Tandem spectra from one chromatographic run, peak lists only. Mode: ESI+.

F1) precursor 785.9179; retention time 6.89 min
x = [185.0765, 184.0744];
rel_int = [6, 100];

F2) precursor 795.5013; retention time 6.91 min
x = [787.5972, 786.6037, 654.5511, 653.5453, 185.0766, 184.0740];
rel_int = [4, 10, 14, 7, 15, 100];

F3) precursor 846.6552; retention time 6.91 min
x = [843.9878, 808.5803, 788.6054, 787.6066, 184.0735];
rel_int = [5, 7, 60, 10, 100];

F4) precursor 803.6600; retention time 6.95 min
x = [803.6594, 785.6530, 745.5920, 662.5582, 604.5248, 451.3313, 437.3137, 185.0760, 184.0732];
rel_int = [100, 3, 17, 2, 2, 3, 2, 2, 36];

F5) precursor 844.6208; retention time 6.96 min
x = [844.6250, 786.6006, 184.0731];
rel_int = [68, 100, 26];

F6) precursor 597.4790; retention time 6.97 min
x = [597.4872, 523.4630, 415.0627, 91.0561];
rel_int = [100, 10, 4, 1];

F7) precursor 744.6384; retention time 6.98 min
x = [603.5331, 184.0739];
rel_int = [100, 16];

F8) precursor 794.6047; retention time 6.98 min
x = [794.5997, 653.5482, 184.0734];
rel_int = [100, 38, 21];

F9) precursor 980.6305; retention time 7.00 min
x = [980.6248, 786.5981, 184.0733];
rel_int = [19, 100, 11];

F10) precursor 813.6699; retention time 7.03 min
x = [811.0394, 185.0764, 184.0742, 125.0009];
rel_int = [15, 32, 100, 7];

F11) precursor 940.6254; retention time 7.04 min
x = [746.6055, 184.0737];
rel_int = [100, 11];

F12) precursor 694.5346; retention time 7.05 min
x = [694.5417, 579.5560, 579.5308, 253.2511];
rel_int = [30, 23, 100, 9];

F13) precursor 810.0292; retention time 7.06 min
x = [800.6027, 784.5945, 750.5029, 184.0925, 184.0737];
rel_int = [6, 15, 12, 15, 100];

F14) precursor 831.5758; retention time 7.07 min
x = [689.4717, 629.5533, 528.3671, 528.3411, 528.3295, 506.3533, 184.0730, 86.0992];
rel_int = [17, 8, 15, 8, 38, 22, 100, 18];

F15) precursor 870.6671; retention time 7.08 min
x = [812.6129, 184.0733];
rel_int = [100, 15];

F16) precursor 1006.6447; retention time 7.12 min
x = [1006.6439, 812.6169, 184.0735];
rel_int = [24, 100, 11];

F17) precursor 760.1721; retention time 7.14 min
x = [184.0733, 125.0005];
rel_int = [100, 5];

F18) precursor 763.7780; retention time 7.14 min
x = [761.1788, 185.0764, 184.0738, 125.0004];
rel_int = [10, 29, 100, 5];

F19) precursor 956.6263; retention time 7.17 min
x = [956.6284, 762.5992, 184.0727];
rel_int = [23, 100, 11];

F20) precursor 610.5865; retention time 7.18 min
x = [610.5907, 593.5217, 593.5056, 575.5141, 575.4905, 369.3534, 339.2831, 338.2804, 312.2594, 311.2588, 264.2653, 59.0711, 59.0643];
rel_int = [55, 8, 15, 35, 100, 20, 23, 42, 11, 11, 5, 7, 5];

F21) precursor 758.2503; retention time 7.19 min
x = [503.1191, 184.0743];
rel_int = [14, 100];

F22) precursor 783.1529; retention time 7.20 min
x = [723.5462, 599.5399, 385.2888, 294.3178, 184.0920, 184.0751];
rel_int = [79, 100, 13, 11, 4, 35];

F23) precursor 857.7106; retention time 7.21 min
x = [857.7128, 799.6592, 799.6252, 799.5934, 798.6484, 798.5308, 738.5080, 624.5652, 587.4095, 554.3578, 528.2974, 184.0736];
rel_int = [100, 2, 10, 3, 7, 5, 7, 10, 3, 2, 4, 46];

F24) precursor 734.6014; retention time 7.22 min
x = [734.6010, 580.5742, 184.0744];
rel_int = [100, 2, 30];

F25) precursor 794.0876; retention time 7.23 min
x = [794.0781, 790.6239, 505.3676, 186.0801, 185.0747, 184.0738];
rel_int = [11, 48, 4, 16, 49, 100];

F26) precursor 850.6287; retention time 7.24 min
x = [791.6090, 791.5626, 790.5251, 790.4962, 343.1945, 185.0764, 184.0738, 125.0005];
rel_int = [14, 12, 22, 100, 5, 8, 73, 7];

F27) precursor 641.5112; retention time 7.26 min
x = [641.5092, 623.4995, 599.4947, 549.4669, 363.2849, 361.2712, 339.2927, 337.2902, 337.2723, 287.2537, 287.2407, 285.2169, 269.2265, 267.2097, 263.2447, 205.1594, 203.1759, 175.1586, 159.1204, 145.1001, 133.1019, 131.0869, 117.0678];
rel_int = [100, 11, 3, 4, 1, 3, 11, 5, 23, 4, 5, 6, 5, 2, 3, 3, 3, 3, 1, 1, 2, 2, 1];

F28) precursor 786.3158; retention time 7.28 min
x = [767.6401, 184.0737, 125.0004];
rel_int = [4, 100, 5];

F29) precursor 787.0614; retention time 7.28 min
x = [185.0763, 184.0737, 125.0004];
rel_int = [15, 100, 4];

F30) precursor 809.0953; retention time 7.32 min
x = [809.0868, 749.5693, 749.4879, 748.5613, 651.5923, 626.5898, 625.5753, 624.5826, 624.5505, 603.5368, 184.0752, 146.9850];
rel_int = [7, 100, 10, 10, 6, 9, 62, 4, 6, 4, 30, 5];

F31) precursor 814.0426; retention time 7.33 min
x = [795.6658, 186.0782, 185.0766, 184.0738];
rel_int = [4, 9, 27, 100];

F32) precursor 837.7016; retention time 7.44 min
x = [778.5424, 777.5414, 654.5513, 632.5690, 184.0731];
rel_int = [73, 4, 38, 8, 100];

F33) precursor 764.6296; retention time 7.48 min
x = [764.6301, 602.5848, 586.5957, 584.5774, 579.5331, 264.2681, 262.2533, 184.0716];
rel_int = [100, 2, 2, 5, 56, 3, 10, 4];

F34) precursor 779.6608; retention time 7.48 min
x = [779.6627, 720.5947, 638.5895, 638.5574, 637.5538, 596.5939, 590.6028, 580.5264, 572.5668, 511.3020, 421.3278, 420.3222, 393.2987, 392.2939, 389.2996, 388.2941, 387.2887, 360.2667, 359.2598, 295.3176, 294.3130, 268.2145, 184.0696];
rel_int = [100, 24, 5, 32, 4, 15, 3, 4, 3, 6, 7, 3, 20, 36, 3, 56, 56, 8, 9, 2, 3, 2, 3];

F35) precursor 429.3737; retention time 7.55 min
x = [429.3792, 235.0770, 205.1211, 195.0328, 165.0921];
rel_int = [100, 3, 14, 16, 34];

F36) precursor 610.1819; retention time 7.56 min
x = [610.1838, 577.1368, 575.5248, 575.5071, 489.0583, 415.0340, 400.9857, 355.0678, 339.2867, 337.2707, 326.9604, 313.2748, 299.0624, 281.0508, 266.9968, 221.0850, 147.0662];
rel_int = [100, 5, 3, 13, 5, 5, 7, 63, 5, 6, 3, 8, 4, 13, 19, 11, 6];

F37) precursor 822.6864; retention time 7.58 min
x = [763.5790, 762.5718, 639.5865, 638.5869, 184.0733];
rel_int = [100, 10, 52, 6, 13];

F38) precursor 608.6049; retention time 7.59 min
x = [552.3333, 551.3277, 496.2714, 495.2712, 495.2504, 440.2032, 439.2009, 384.1460, 383.1396, 328.0866, 327.0772, 264.2712];
rel_int = [100, 20, 97, 11, 9, 34, 17, 31, 18, 12, 10, 8];

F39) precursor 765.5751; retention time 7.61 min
x = [765.5744, 664.4559, 663.4747, 608.3939, 580.5864, 580.5378, 579.5314, 552.3295, 551.3212];
rel_int = [22, 47, 5, 7, 6, 100, 6, 12, 6];

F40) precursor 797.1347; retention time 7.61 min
x = [737.6014, 737.5555, 613.5660, 603.0142, 184.0715];
rel_int = [66, 66, 100, 15, 96];

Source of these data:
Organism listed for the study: Homo sapiens/Rattus norvegicus
Method: QTOF positive mode
Data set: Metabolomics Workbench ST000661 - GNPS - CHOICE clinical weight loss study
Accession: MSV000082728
